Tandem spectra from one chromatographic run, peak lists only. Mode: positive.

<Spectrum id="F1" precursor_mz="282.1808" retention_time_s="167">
<MZ>157.0993 180.1007 182.0410 220.1779 227.1527 237.0531 247.2470 263.1100 264.1529 265.2507</MZ>
<y>0.46 0.53 0.40 0.23 0.30 0.24 0.41 0.71 0.47 1.00</y>
</Spectrum>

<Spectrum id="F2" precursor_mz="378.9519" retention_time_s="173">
<MZ>158.9632 170.9892 197.0962 197.2448 251.1979 265.1445 295.9926 319.8430 320.0022 334.0804</MZ>
<y>0.56 1.00 0.50 0.42 0.89 0.55 0.44 0.45 0.48 0.50</y>
</Spectrum>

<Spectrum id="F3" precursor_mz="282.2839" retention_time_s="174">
<MZ>123.0770 142.1152 150.0761 151.1590 163.0775 164.1159 180.9963 198.2093 247.1907 265.2409</MZ>
<y>0.19 0.20 0.24 0.33 0.22 0.17 0.18 0.22 1.00 0.59</y>
</Spectrum>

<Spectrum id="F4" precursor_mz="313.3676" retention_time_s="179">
<MZ>123.0678 125.0534 158.1468 177.0330 188.1306 188.9906 199.2091 218.1156 238.1135 296.0186</MZ>
<y>0.16 0.15 0.15 1.00 0.51 0.22 0.17 0.16 0.24 0.24</y>
</Spectrum>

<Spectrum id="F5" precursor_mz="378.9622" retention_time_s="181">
<MZ>157.0756 159.1261 251.1495 252.1807 253.0964 279.1959 293.2722 307.1956 309.2261 339.1156</MZ>
<y>0.64 1.00 0.43 0.96 0.64 0.46 0.48 0.35 0.35 0.36</y>
</Spectrum>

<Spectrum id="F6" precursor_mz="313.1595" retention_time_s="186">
<MZ>119.1622 145.0285 165.1086 177.0531 188.0627 235.0534 239.1406 252.8395 263.1166 296.2762</MZ>
<y>0.54 0.79 0.82 1.00 0.77 0.88 0.59 0.71 0.76 0.68</y>
</Spectrum>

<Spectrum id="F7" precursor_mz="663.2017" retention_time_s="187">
<MZ>495.2303 496.2700 549.2893 551.2307 551.4514 552.3805 607.2910 608.3325 618.1365 646.1406</MZ>
<y>0.32 0.18 0.14 0.98 0.11 0.17 1.00 0.18 0.11 0.11</y>
</Spectrum>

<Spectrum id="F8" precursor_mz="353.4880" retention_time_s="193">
<MZ>164.9979 214.8717 215.9787 285.0737 286.0020 307.0218 308.0861 333.9936 334.1537 336.2928</MZ>
<y>0.38 1.00 0.23 0.44 0.22 0.24 0.23 0.48 0.19 0.21</y>
</Spectrum>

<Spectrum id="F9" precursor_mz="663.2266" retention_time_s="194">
<MZ>449.1926 495.2168 496.1086 549.2556 551.2724 552.3743 607.2810 608.2551 616.0421 622.8033</MZ>
<y>0.20 0.63 0.27 0.15 1.00 0.46 0.73 0.28 0.15 0.17</y>
</Spectrum>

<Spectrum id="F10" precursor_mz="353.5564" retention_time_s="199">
<MZ>165.1370 214.9143 215.0829 283.0843 284.9914 286.9924 320.8344 322.0530 334.0808 336.1975</MZ>
<y>0.31 0.73 0.22 0.22 0.72 0.42 0.17 0.17 1.00 0.22</y>
</Spectrum>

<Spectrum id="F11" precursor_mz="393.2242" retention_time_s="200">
<MZ>197.0713 249.0440 251.2450 268.2779 269.1772 309.3321 310.0394 366.1469 373.9931 375.0827</MZ>
<y>0.48 0.42 0.64 1.00 0.45 0.42 0.44 0.47 0.86 0.62</y>
</Spectrum>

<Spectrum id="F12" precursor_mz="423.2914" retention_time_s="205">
<MZ>213.1157 227.1467 309.2735 313.1461 334.0860 335.0745 366.8063 400.9669 405.2698 406.0216</MZ>
<y>0.58 0.58 0.80 0.67 0.62 0.76 0.57 0.60 0.54 1.00</y>
</Spectrum>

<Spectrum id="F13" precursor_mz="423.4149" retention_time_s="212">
<MZ>230.9702 267.1161 290.1318 291.0944 310.0998 311.2410 330.0217 338.1780 401.4696 407.0806</MZ>
<y>0.38 0.51 0.38 0.39 1.00 0.41 0.44 0.62 0.65 0.40</y>
</Spectrum>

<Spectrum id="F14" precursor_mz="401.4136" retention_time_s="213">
<MZ>133.0859 144.9946 195.0110 207.0630 251.0890 295.1880 313.1676 357.2182 379.1127 383.1033</MZ>
<y>1.00 0.35 0.27 0.51 0.39 0.43 0.67 0.72 0.34 0.49</y>
</Spectrum>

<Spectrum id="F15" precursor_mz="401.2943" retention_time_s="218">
<MZ>133.0649 145.0554 177.0797 189.0405 251.1078 295.0803 313.0958 357.1693 382.9812 385.0638</MZ>
<y>1.00 0.31 0.43 0.37 0.55 0.36 0.44 0.50 0.28 0.33</y>
</Spectrum>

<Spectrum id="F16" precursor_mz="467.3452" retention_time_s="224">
<MZ>361.2574 419.9906 422.8307 423.2047 424.2874 434.1469 436.4282 444.2095 448.1429 450.2733</MZ>
<y>0.75 0.43 0.52 0.44 0.45 0.38 0.64 0.38 1.00 0.36</y>
</Spectrum>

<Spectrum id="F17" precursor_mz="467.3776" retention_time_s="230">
<MZ>218.2311 333.3030 379.1370 404.8970 405.2061 407.9293 423.1716 448.1931 449.9124 459.4608</MZ>
<y>0.31 0.19 0.18 0.19 0.21 0.20 1.00 0.28 0.20 0.18</y>
</Spectrum>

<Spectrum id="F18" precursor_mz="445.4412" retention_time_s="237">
<MZ>133.0610 145.0445 177.0579 189.0283 239.1353 251.0866 339.1683 357.1444 401.1595 427.1997</MZ>
<y>1.00 0.53 0.44 0.45 0.65 0.50 0.42 0.58 0.78 0.67</y>
</Spectrum>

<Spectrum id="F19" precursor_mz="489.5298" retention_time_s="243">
<MZ>145.0034 177.0536 189.1200 215.1403 221.0572 239.0604 295.0664 383.1855 401.2171 445.1984</MZ>
<y>0.81 0.88 0.45 0.66 0.48 0.75 0.77 0.55 1.00 0.74</y>
</Spectrum>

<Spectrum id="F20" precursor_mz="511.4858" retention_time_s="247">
<MZ>272.0888 405.1520 449.0782 450.1590 467.2331 468.1973 469.0981 492.2439 493.1827 494.2617</MZ>
<y>0.17 0.29 0.21 0.20 1.00 0.21 0.17 0.31 0.17 0.23</y>
</Spectrum>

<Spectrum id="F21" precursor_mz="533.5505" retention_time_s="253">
<MZ>171.0789 177.0490 188.9957 239.0886 251.1089 339.1462 427.2071 445.2210 489.2406 490.1923</MZ>
<y>0.33 0.58 0.42 0.57 0.42 0.33 0.55 0.47 1.00 0.46</y>
</Spectrum>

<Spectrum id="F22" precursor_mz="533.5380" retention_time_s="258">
<MZ>177.1058 189.0620 215.0455 221.0092 239.0707 283.1349 339.1675 445.1987 489.2387 490.2712</MZ>
<y>0.55 0.59 0.43 0.30 0.65 0.42 0.43 0.51 1.00 0.35</y>
</Spectrum>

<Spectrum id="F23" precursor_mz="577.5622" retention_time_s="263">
<MZ>171.0311 174.9057 215.0679 251.1073 283.0962 383.1163 471.1013 489.1882 533.2778 559.0706</MZ>
<y>0.34 0.32 0.33 0.61 0.25 0.29 0.23 1.00 0.92 0.25</y>
</Spectrum>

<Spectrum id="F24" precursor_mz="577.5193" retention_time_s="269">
<MZ>177.1266 215.0663 239.1097 326.1819 327.2051 383.1674 489.1925 514.2050 533.1976 557.9750</MZ>
<y>0.75 1.00 0.74 0.64 0.91 0.83 0.78 0.90 0.77 0.67</y>
</Spectrum>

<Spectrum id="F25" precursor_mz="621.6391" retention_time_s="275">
<MZ>177.0424 215.0996 221.0303 295.0370 339.1470 371.1871 489.1996 533.2169 577.2333 603.1624</MZ>
<y>0.39 0.30 0.49 0.30 0.52 0.34 0.38 1.00 0.83 0.52</y>
</Spectrum>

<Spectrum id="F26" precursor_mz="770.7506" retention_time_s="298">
<MZ>354.1334 438.1390 439.1045 440.1195 447.0119 517.1076 665.2972 666.3002 753.3202 754.3336</MZ>
<y>0.11 0.03 0.12 0.03 0.03 0.03 0.03 0.03 1.00 0.24</y>
</Spectrum>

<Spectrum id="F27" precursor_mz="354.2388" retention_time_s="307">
<MZ>207.9461 214.9644 261.9962 289.0529 292.0574 305.0042 307.0496 335.0961 335.9615 336.1562</MZ>
<y>1.00 0.37 0.23 0.32 0.79 0.20 0.74 0.68 0.25 0.26</y>
</Spectrum>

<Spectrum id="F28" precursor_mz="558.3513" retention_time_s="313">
<MZ>470.0659 471.0730 472.0345 482.0725 496.0268 514.0671 515.0825 516.0957 539.9970 541.0502</MZ>
<y>1.00 0.36 0.05 0.12 0.09 0.29 0.30 0.07 0.16 0.10</y>
</Spectrum>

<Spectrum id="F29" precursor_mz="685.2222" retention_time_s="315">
<MZ>334.0909 354.1248 558.0195 559.0547 571.9703 580.8998 586.1023 599.1549 666.3125 667.2740</MZ>
<y>0.29 0.11 0.34 0.12 0.08 0.09 0.05 0.06 1.00 0.34</y>
</Spectrum>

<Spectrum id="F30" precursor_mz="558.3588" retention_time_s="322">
<MZ>470.0787 471.0801 472.0622 497.9304 514.0443 539.0490 539.9516 540.1662 541.0818 542.0146</MZ>
<y>1.00 0.39 0.14 0.13 0.26 0.14 0.30 0.11 0.16 0.16</y>
</Spectrum>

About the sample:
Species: Fungi
Mass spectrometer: amaZon X
Preparation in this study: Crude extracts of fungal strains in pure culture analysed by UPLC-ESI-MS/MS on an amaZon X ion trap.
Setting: root endosphere isolate
Material: crude extract of pure fungal culture
Method: UPLC-ESI-MS/MS, amaZon X
Study: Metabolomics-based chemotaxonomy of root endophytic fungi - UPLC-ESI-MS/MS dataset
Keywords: Endophytes, Fungi
